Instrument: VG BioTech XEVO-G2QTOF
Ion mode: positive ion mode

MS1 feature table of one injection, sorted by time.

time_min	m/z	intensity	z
9.81	279.229	1.7e2	-
9.81	130.050	1.4e2	-
9.81	691.227	1.3e2	-
9.81	142.120	2.1e2	-
9.81	673.208	1.9e2	-
9.81	522.361	1.9e2	-
9.81	163.033	1.8e2	-
9.81	399.250	1.7e2	-
9.81	106.085	1.5e2	-
9.81	149.929	1.5e2	-
9.81	227.198	2.0e2	-
9.81	163.042	1.6e2	-
9.81	223.993	1.6e2	-
9.81	237.183	1.4e2	-
9.82	311.257	2.9e2	-
9.82	524.400	2.1e2	-
9.83	497.346	5.4e2	-
9.83	224.159	2.8e2	-
9.83	141.000	1.4e2	-
9.83	110.020	1.8e2	-
9.84	354.405	1.4e2	-
9.84	295.225	1.4e2	-
9.85	475.373	3.1e2	-
9.85	523.294	1.9e2	-
9.86	549.359	6.2e2	1
9.86	511.397	2.9e2	-
9.86	160.095	1.3e2	-
9.86	141.979	1.3e2	-
9.87	549.353	6.8e2	1
9.87	284.162	3.5e2	-
9.87	530.393	2.1e2	-
9.87	542.441	1.9e2	-
9.87	143.960	1.4e2	-
9.87	449.325	6.9e2	1
9.87	431.314	4.7e2	1
9.87	457.371	3.7e2	-
9.87	147.931	1.9e2	-
9.87	524.392	1.5e2	-
9.87	413.311	1.4e2	-
9.88	556.461	6.5e2	-
9.88	523.304	3.1e2	-
9.88	557.456	2.5e2	-
9.88	457.354	2.3e2	-
9.88	182.961	2.2e2	-
9.88	285.157	1.5e2	-
9.89	186.981	3.8e2	-
9.89	263.234	3.0e2	-
9.89	255.229	2.7e2	-
9.89	355.286	2.0e2	-
9.89	511.406	1.5e2	-
9.92	530.403	1.6e2	-
9.92	140.996	2.9e2	-
9.92	203.182	1.6e2	-
9.92	522.274	1.5e2	-
9.93	476.381	2.5e2	-
9.93	524.356	2.1e2	-
9.93	284.908	1.8e2	-
9.94	283.264	1.6e2	-
9.95	277.219	1.8e2	-
9.95	190.957	1.5e2	-
9.95	195.991	1.6e2	-
9.96	439.290	4.3e2	-
9.96	91.502	2.5e2	-
9.96	224.165	5.1e2	1
9.96	403.267	4.6e2	-
9.96	485.347	3.2e2	-
9.96	112.522	2.1e2	-
9.96	279.231	2.0e2	-
9.96	101.073	1.8e2	-
9.97	255.236	2.2e2	-
9.97	148.061	1.8e2	-
9.97	422.272	2.2e2	-
9.98	188.959	2.2e2	-
9.98	102.033	1.6e2	-
9.98	279.239	1.4e2	-
9.98	203.177	1.9e2	-
9.98	182.960	1.4e2	-
9.98	544.357	1.3e2	-
9.99	439.285	7.6e2	-
9.99	422.279	6.2e2	-
9.99	156.990	2.0e2	-
9.99	478.243	1.9e2	1
9.99	484.343	7.8e2	-
9.99	456.312	4.3e2	1
9.99	205.192	1.6e2	-
10.00	403.263	4.8e2	-
10.00	539.351	2.8e2	1
10.00	223.986	1.9e2	-
10.00	131.531	1.6e2	-
10.01	169.088	2.8e2	-
10.01	354.412	1.6e2	-
10.01	224.161	4.0e2	-
10.01	659.226	1.6e2	-
10.01	485.332	1.3e2	-
10.02	160.983	1.7e2	-
10.02	284.910	1.7e2	-
10.03	689.219	3.1e2	-
10.03	205.194	2.3e2	-
10.03	691.237	1.4e2	-
10.03	90.505	5.2e2	-
